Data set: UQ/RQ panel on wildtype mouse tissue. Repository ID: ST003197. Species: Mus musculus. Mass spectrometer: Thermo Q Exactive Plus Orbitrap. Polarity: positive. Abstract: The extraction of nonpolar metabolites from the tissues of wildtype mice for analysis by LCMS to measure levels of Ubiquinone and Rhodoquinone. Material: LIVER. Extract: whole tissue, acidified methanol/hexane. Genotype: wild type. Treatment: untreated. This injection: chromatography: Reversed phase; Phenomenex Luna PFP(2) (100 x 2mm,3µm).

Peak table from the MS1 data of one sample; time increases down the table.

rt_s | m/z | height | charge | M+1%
492 | 859.674 | 1.6e4 | - | -
492 | 783.580 | 2.4e4 | - | -
492 | 809.596 | 2.2e4 | - | -
492 | 672.535 | 1.9e4 | - | -
492 | 908.263 | 1.9e4 | - | -
492 | 903.643 | 2.3e4 | - | -
492 | 774.579 | 1.8e4 | - | -
492 | 641.355 | 1.7e4 | - | -
492 | 757.581 | 1.6e4 | - | -
492 | 610.596 | 2.5e4 | - | -
492 | 781.562 | 1.7e4 | - | -
492 | 610.591 | 3.0e4 | - | -
492 | 872.753 | 2.2e4 | - | -
493 | 872.764 | 2.1e4 | 1 | 40
493 | 759.571 | 2.7e4 | - | -
493 | 906.261 | 2.3e4 | - | -
493 | 936.717 | 3.9e4 | - | -
493 | 855.635 | 2.7e4 | - | -
493 | 621.439 | 2.5e4 | - | -
493 | 688.529 | 2.0e4 | - | -
494 | 839.661 | 2.3e4 | - | -
494 | 807.564 | 1.8e4 | - | -
494 | 659.528 | 1.6e4 | - | -
494 | 954.764 | 1.6e4 | - | -
494 | 645.448 | 2.3e4 | - | -
494 | 671.468 | 2.4e4 | - | -
494 | 757.582 | 1.8e4 | - | -
494 | 784.726 | 4.0e4 | - | -
494 | 936.810 | 3.2e4 | - | -
494 | 930.864 | 2.9e4 | - | -
494 | 953.776 | 2.8e4 | - | -
494 | 916.691 | 2.8e4 | - | -
494 | 673.484 | 2.2e4 | - | -
494 | 947.691 | 1.9e4 | - | -
494 | 931.853 | 1.6e4 | 1 | 47
494 | 863.646 | 2.4e4 | - | -
494 | 631.567 | 2.2e4 | - | -
494 | 843.721 | 1.9e4 | - | -
494 | 669.422 | 3.0e4 | 1 | 37
494 | 605.412 | 2.5e4 | - | -
494 | 649.443 | 2.5e4 | - | -
494 | 683.430 | 2.3e4 | - | -
494 | 810.600 | 2.2e4 | - | -
494 | 641.356 | 2.1e4 | - | -
494 | 842.702 | 2.0e4 | - | -
494 | 713.434 | 1.8e4 | - | -
494 | 660.497 | 1.6e4 | - | -
494 | 639.405 | 1.6e4 | - | -
494 | 942.710 | 1.6e4 | - | -
494 | 783.580 | 2.8e4 | - | -
494 | 621.434 | 2.7e4 | - | -
494 | 706.500 | 2.6e4 | - | -
494 | 839.670 | 2.5e4 | 1 | 62
494 | 837.605 | 2.1e4 | - | -
494 | 807.573 | 2.1e4 | - | -
494 | 775.579 | 2.0e4 | - | -
494 | 675.509 | 1.8e4 | - | -
494 | 793.575 | 1.8e4 | - | -
495 | 952.787 | 4.6e4 | - | -
495 | 967.722 | 1.8e4 | - | -
495 | 792.583 | 1.6e4 | - | -
495 | 879.650 | 3.2e4 | 1 | 66
495 | 927.748 | 2.7e4 | - | -
495 | 813.600 | 2.6e4 | - | -
495 | 787.612 | 2.5e4 | 1 | 70
495 | 977.799 | 1.6e4 | - | -
495 | 929.669 | 2.6e4 | - | -
495 | 773.567 | 2.1e4 | - | -
495 | 723.507 | 1.8e4 | - | -
495 | 935.807 | 3.9e4 | - | -
495 | 707.494 | 2.0e4 | - | -
495 | 801.590 | 2.0e4 | - | -
495 | 769.594 | 1.6e4 | - | -
495 | 705.505 | 2.0e4 | - | -
495 | 631.475 | 1.9e4 | - | -
495 | 859.683 | 1.7e4 | - | -
496 | 810.586 | 2.2e4 | - | -
496 | 855.632 | 2.4e4 | 1 | 55
496 | 673.491 | 2.4e4 | 1 | 53
496 | 872.752 | 2.0e4 | - | -
496 | 632.650 | 2.0e4 | - | -
496 | 705.501 | 1.9e4 | - | -
496 | 732.553 | 1.9e4 | 1 | 63
496 | 928.736 | 1.9e4 | - | -
496 | 645.456 | 1.9e4 | - | -
496 | 648.472 | 1.8e4 | - | -
497 | 949.690 | 2.5e4 | - | -
497 | 797.566 | 1.9e4 | - | -
497 | 903.644 | 2.5e4 | - | -
497 | 677.480 | 2.1e4 | - | -
497 | 801.598 | 2.0e4 | - | -
497 | 807.564 | 2.0e4 | - | -
497 | 767.528 | 1.9e4 | - | -
497 | 843.690 | 1.8e4 | - | -
497 | 827.607 | 1.8e4 | - | -
497 | 837.598 | 1.8e4 | - | -
497 | 645.455 | 2.0e4 | - | -
497 | 799.574 | 1.7e4 | - | -
497 | 872.766 | 1.7e4 | - | -
498 | 945.724 | 1.6e4 | - | -
498 | 813.609 | 2.2e4 | - | -
499 | 752.511 | 2.1e4 | - | -
499 | 615.573 | 4.8e4 | - | -
499 | 880.628 | 1.8e4 | - | -
499 | 781.554 | 1.6e4 | - | -
499 | 855.633 | 2.2e4 | - | -
499 | 835.591 | 1.9e4 | - | -
499 | 947.698 | 2.0e4 | - | -
500 | 613.615 | 4.8e4 | - | -
500 | 936.695 | 4.8e4 | - | -
500 | 882.659 | 4.7e4 | - | -
500 | 914.724 | 4.6e4 | - | -
500 | 887.692 | 4.0e4 | - | -
500 | 879.627 | 3.8e4 | - | -
500 | 949.690 | 3.1e4 | 1 | 55
500 | 811.583 | 2.8e4 | - | -
500 | 671.470 | 2.5e4 | - | -
500 | 761.582 | 2.4e4 | - | -
500 | 645.455 | 2.2e4 | 1 | 60
500 | 775.579 | 2.2e4 | - | -
500 | 773.571 | 2.1e4 | - | -
500 | 858.667 | 2.0e4 | - | -
500 | 632.650 | 1.9e4 | - | -
500 | 641.354 | 1.8e4 | - | -
500 | 757.584 | 1.7e4 | - | -
500 | 739.508 | 1.7e4 | - | -
500 | 730.561 | 1.6e4 | - | -
500 | 610.590 | 3.3e4 | 1 | 47
500 | 855.641 | 3.1e4 | 1 | 59
500 | 841.694 | 3.0e4 | - | -
500 | 929.663 | 2.8e4 | - | -
500 | 813.610 | 2.8e4 | - | -
500 | 673.489 | 2.2e4 | - | -
500 | 840.675 | 2.1e4 | - | -
500 | 726.457 | 1.9e4 | - | -
500 | 821.603 | 1.6e4 | - | -
500 | 801.595 | 2.8e4 | - | -
500 | 928.750 | 2.3e4 | - | -
500 | 810.579 | 2.1e4 | - | -
500 | 945.714 | 2.0e4 | - | -
500 | 693.472 | 1.7e4 | - | -
500 | 808.587 | 1.6e4 | - | -
500 | 809.599 | 1.8e4 | - | -
500 | 679.481 | 4.0e4 | - | -
500 | 702.534 | 1.6e4 | - | -
500 | 681.486 | 3.9e4 | - | -
500 | 784.596 | 2.6e4 | - | -
501 | 953.749 | 2.0e4 | - | -
501 | 942.716 | 1.9e4 | - | -
501 | 916.691 | 2.7e4 | - | -
501 | 967.727 | 2.0e4 | 1 | 58
501 | 945.729 | 1.8e4 | 1 | 67
501 | 927.767 | 3.7e4 | - | -
501 | 629.474 | 2.0e4 | - | -
501 | 842.698 | 1.7e4 | - | -
501 | 732.551 | 1.7e4 | - | -
501 | 904.853 | 3.0e4 | - | -
501 | 858.666 | 1.7e4 | - | -
502 | 819.596 | 1.6e4 | - | -
502 | 811.578 | 2.3e4 | - | -
502 | 855.629 | 1.6e4 | - | -
502 | 605.544 | 2.1e4 | - | -
502 | 809.587 | 1.9e4 | - | -
502 | 863.660 | 2.6e4 | - | -
502 | 944.727 | 1.9e4 | - | -
502 | 683.424 | 1.7e4 | - | -
502 | 941.716 | 3.6e4 | - | -
502 | 863.647 | 2.6e4 | - | -
503 | 759.575 | 3.0e4 | - | -
503 | 649.451 | 2.6e4 | - | -
503 | 807.572 | 2.3e4 | - | -
503 | 648.479 | 1.7e4 | - | -
503 | 901.671 | 1.7e4 | - | -
503 | 887.698 | 3.7e4 | - | -
503 | 879.651 | 3.5e4 | - | -
503 | 932.683 | 2.9e4 | - | -
503 | 942.708 | 2.5e4 | - | -
503 | 639.411 | 2.2e4 | - | -
503 | 945.734 | 2.2e4 | - | -
503 | 641.367 | 1.9e4 | - | -
503 | 947.701 | 1.8e4 | - | -
503 | 835.608 | 1.7e4 | - | -
503 | 773.560 | 2.2e4 | - | -
504 | 927.752 | 4.2e4 | - | -
504 | 871.734 | 3.5e4 | - | -
504 | 813.608 | 2.5e4 | - | -
504 | 841.689 | 2.3e4 | - | -
504 | 942.724 | 1.8e4 | - | -
504 | 872.763 | 1.8e4 | - | -
504 | 880.656 | 1.7e4 | - | -
504 | 669.421 | 2.9e4 | - | -
504 | 940.745 | 2.8e4 | - | -
504 | 786.623 | 2.8e4 | - | -
504 | 810.591 | 2.7e4 | - | -
504 | 839.665 | 2.1e4 | - | -
504 | 771.606 | 2.0e4 | - | -
504 | 809.579 | 1.9e4 | - | -
504 | 793.576 | 1.8e4 | - | -
504 | 672.533 | 1.7e4 | - | -
504 | 863.659 | 2.4e4 | 1 | 79
504 | 949.686 | 2.2e4 | - | -
504 | 903.638 | 2.1e4 | - | -
504 | 835.590 | 1.9e4 | - | -
504 | 605.541 | 1.9e4 | - | -
504 | 649.449 | 1.6e4 | - | -
504 | 771.580 | 1.6e4 | - | -
504 | 631.480 | 1.8e4 | - | -
505 | 858.675 | 1.9e4 | - | -
505 | 904.858 | 1.9e4 | - | -
505 | 645.456 | 2.4e4 | - | -
505 | 949.695 | 2.2e4 | - | -
505 | 686.432 | 2.1e4 | - | -
505 | 944.721 | 2.1e4 | - | -
505 | 757.581 | 2.1e4 | - | -
505 | 928.741 | 1.8e4 | - | -
505 | 930.664 | 1.7e4 | - | -
505 | 648.468 | 1.6e4 | - | -
506 | 621.433 | 2.8e4 | - | -
506 | 916.690 | 2.6e4 | - | -
506 | 737.548 | 2.3e4 | - | -
506 | 813.614 | 2.0e4 | - | -
506 | 649.442 | 1.8e4 | - | -
506 | 839.660 | 2.2e4 | - | -
506 | 837.607 | 2.1e4 | - | -
506 | 890.669 | 2.0e4 | - | -
506 | 799.571 | 2.4e4 | - | -
506 | 671.468 | 2.2e4 | - | -
506 | 880.653 | 2.0e4 | - | -
506 | 645.446 | 1.9e4 | - | -
506 | 952.759 | 1.7e4 | - | -
506 | 953.727 | 2.3e4 | - | -
507 | 940.747 | 2.5e4 | - | -
507 | 752.515 | 2.0e4 | - | -
507 | 605.545 | 1.7e4 | - | -
507 | 649.450 | 2.3e4 | - | -
507 | 842.684 | 1.6e4 | - | -
507 | 786.605 | 2.3e4 | - | -
507 | 688.525 | 1.6e4 | - | -
507 | 697.653 | 1.6e4 | - | -
507 | 752.506 | 1.8e4 | - | -
507 | 859.676 | 1.7e4 | - | -
508 | 924.765 | 4.0e4 | - | -
508 | 887.690 | 3.9e4 | - | -
508 | 879.625 | 3.7e4 | - | -
508 | 841.694 | 3.3e4 | - | -
508 | 857.664 | 3.1e4 | - | -
508 | 813.610 | 2.6e4 | - | -
508 | 621.438 | 2.6e4 | 1 | 49
508 | 855.647 | 2.2e4 | - | -
508 | 809.586 | 2.2e4 | - | -
508 | 673.484 | 2.2e4 | 1 | 66
508 | 835.603 | 2.1e4 | - | -
508 | 930.683 | 1.7e4 | - | -
508 | 819.600 | 1.7e4 | 1 | 65
508 | 788.614 | 1.6e4 | - | -
508 | 949.689 | 2.4e4 | - | -
508 | 726.456 | 2.3e4 | - | -
508 | 945.730 | 2.2e4 | - | -
508 | 872.760 | 1.9e4 | - | -
508 | 732.555 | 1.8e4 | - | -
508 | 947.701 | 1.8e4 | 1 | 89
508 | 757.574 | 1.7e4 | - | -
508 | 753.521 | 1.6e4 | - | -
508 | 863.654 | 2.9e4 | - | -
509 | 929.672 | 2.5e4 | - | -
509 | 737.547 | 2.1e4 | - | -
509 | 781.559 | 1.7e4 | - | -
509 | 793.581 | 1.7e4 | - | -
509 | 785.584 | 3.4e4 | - | -
509 | 783.582 | 2.5e4 | - | -
509 | 872.748 | 1.7e4 | - | -
509 | 879.650 | 3.2e4 | - | -
509 | 940.737 | 3.1e4 | - | -
509 | 621.430 | 2.4e4 | - | -
509 | 929.660 | 2.2e4 | - | -
509 | 953.732 | 2.0e4 | - | -
509 | 903.666 | 1.9e4 | - | -
509 | 950.693 | 1.7e4 | - | -
509 | 947.681 | 1.9e4 | - | -
509 | 967.713 | 1.7e4 | - | -
510 | 773.571 | 2.3e4 | - | -
510 | 688.530 | 1.9e4 | - | -
510 | 673.485 | 2.2e4 | - | -
510 | 732.545 | 1.8e4 | - | -
510 | 786.607 | 2.2e4 | - | -
510 | 752.517 | 2.0e4 | - | -
510 | 775.574 | 1.9e4 | - | -
510 | 808.594 | 1.8e4 | - | -
510 | 767.529 | 1.6e4 | - | -
510 | 716.555 | 1.7e4 | - | -
510 | 901.749 | 1.7e4 | - | -
510 | 781.559 | 1.9e4 | - | -
511 | 810.589 | 2.6e4 | - | -
511 | 929.663 | 2.3e4 | - | -
511 | 945.724 | 2.0e4 | - | -
511 | 944.733 | 2.0e4 | - | -
511 | 872.763 | 1.7e4 | - | -
511 | 645.457 | 2.0e4 | - | -
511 | 723.508 | 1.8e4 | - | -
511 | 863.664 | 2.6e4 | - | -
511 | 649.449 | 2.2e4 | - | -
511 | 683.428 | 2.1e4 | - | -
511 | 944.718 | 2.0e4 | - | -
511 | 834.595 | 1.8e4 | - | -
511 | 947.706 | 1.7e4 | - | -
511 | 752.511 | 2.1e4 | - | -
511 | 631.479 | 1.8e4 | - | -
512 | 677.477 | 2.1e4 | - | -
512 | 837.599 | 2.0e4 | - | -
512 | 793.564 | 1.8e4 | - | -
512 | 653.469 | 1.6e4 | - | -
512 | 945.733 | 2.0e4 | - | -
512 | 925.741 | 4.7e4 | - | -
512 | 610.591 | 3.7e4 | - | -
512 | 839.670 | 2.7e4 | - | -
512 | 927.698 | 2.5e4 | 1 | 55
512 | 787.618 | 2.4e4 | 1 | 67
512 | 842.696 | 2.2e4 | - | -
512 | 673.496 | 2.0e4 | - | -
512 | 659.529 | 1.9e4 | - | -
512 | 819.590 | 1.6e4 | - | -
512 | 903.646 | 2.1e4 | - | -
513 | 857.662 | 2.7e4 | - | -
513 | 657.510 | 2.2e4 | - | -
513 | 834.590 | 1.9e4 | - | -
513 | 941.720 | 3.7e4 | - | -
513 | 927.717 | 2.7e4 | - | -
513 | 945.721 | 2.3e4 | - | -
513 | 649.459 | 2.0e4 | - | -
513 | 859.668 | 1.7e4 | - | -
513 | 901.733 | 1.7e4 | - | -
513 | 774.581 | 1.6e4 | - | -
513 | 757.576 | 1.6e4 | - | -
513 | 929.671 | 2.7e4 | - | -
513 | 665.460 | 3.3e4 | - | -
513 | 900.761 | 2.4e4 | - | -
513 | 752.517 | 1.8e4 | 1 | 70
513 | 880.654 | 1.8e4 | - | -
513 | 926.760 | 2.4e4 | - | -
514 | 887.689 | 3.4e4 | - | -
514 | 809.594 | 2.4e4 | - | -
514 | 649.450 | 2.4e4 | - | -
514 | 807.572 | 2.3e4 | - | -
514 | 619.438 | 2.1e4 | - | -
514 | 837.609 | 2.1e4 | - | -
514 | 842.696 | 1.7e4 | - | -
514 | 713.446 | 1.6e4 | - | -
514 | 786.629 | 2.6e4 | - | -
514 | 947.702 | 2.3e4 | - | -
514 | 737.543 | 2.1e4 | - | -
514 | 872.750 | 2.0e4 | - | -
514 | 843.718 | 1.9e4 | - | -
514 | 640.593 | 1.9e4 | - | -
514 | 840.666 | 1.8e4 | - | -
515 | 863.659 | 2.9e4 | - | -
515 | 855.636 | 2.7e4 | - | -
515 | 879.651 | 2.7e4 | - | -
515 | 840.684 | 2.0e4 | - | -
515 | 808.591 | 1.9e4 | - | -
515 | 827.606 | 1.8e4 | - | -
515 | 963.708 | 1.8e4 | - | -
515 | 887.697 | 3.2e4 | - | -
515 | 890.665 | 2.6e4 | - | -
515 | 645.445 | 2.1e4 | - | -
515 | 967.716 | 1.9e4 | - | -
515 | 639.408 | 1.9e4 | 1 | 45
515 | 953.731 | 1.7e4 | - | -
515 | 926.751 | 2.0e4 | - | -
515 | 672.534 | 1.8e4 | - | -
516 | 785.583 | 3.4e4 | - | -
516 | 793.578 | 1.7e4 | 1 | 59
516 | 732.547 | 1.6e4 | - | -
516 | 925.723 | 4.7e4 | - | -
516 | 610.591 | 3.2e4 | - | -
516 | 657.511 | 2.6e4 | - | -
516 | 949.699 | 2.6e4 | - | -
516 | 835.593 | 2.0e4 | - | -
516 | 605.417 | 1.8e4 | - | -
516 | 930.685 | 1.8e4 | - | -
516 | 819.600 | 1.7e4 | - | -
516 | 928.702 | 1.7e4 | - | -
516 | 716.553 | 1.6e4 | - | -
516 | 659.530 | 1.6e4 | - | -
516 | 929.677 | 3.3e4 | - | -
516 | 857.668 | 3.0e4 | 1 | 78
516 | 783.578 | 2.6e4 | - | -
516 | 773.566 | 2.5e4 | - | -
516 | 947.687 | 2.1e4 | - | -
516 | 944.721 | 2.1e4 | - | -
517 | 914.724 | 4.3e4 | - | -
517 | 879.624 | 3.8e4 | 1 | 57
517 | 927.705 | 3.1e4 | - | -
517 | 940.742 | 3.1e4 | - | -
517 | 916.692 | 2.9e4 | - | -
517 | 903.638 | 2.7e4 | - | -
517 | 951.703 | 2.5e4 | - | -
517 | 813.605 | 2.5e4 | - | -
517 | 632.644 | 2.3e4 | - | -
517 | 953.716 | 2.0e4 | - | -
517 | 837.617 | 1.9e4 | - | -
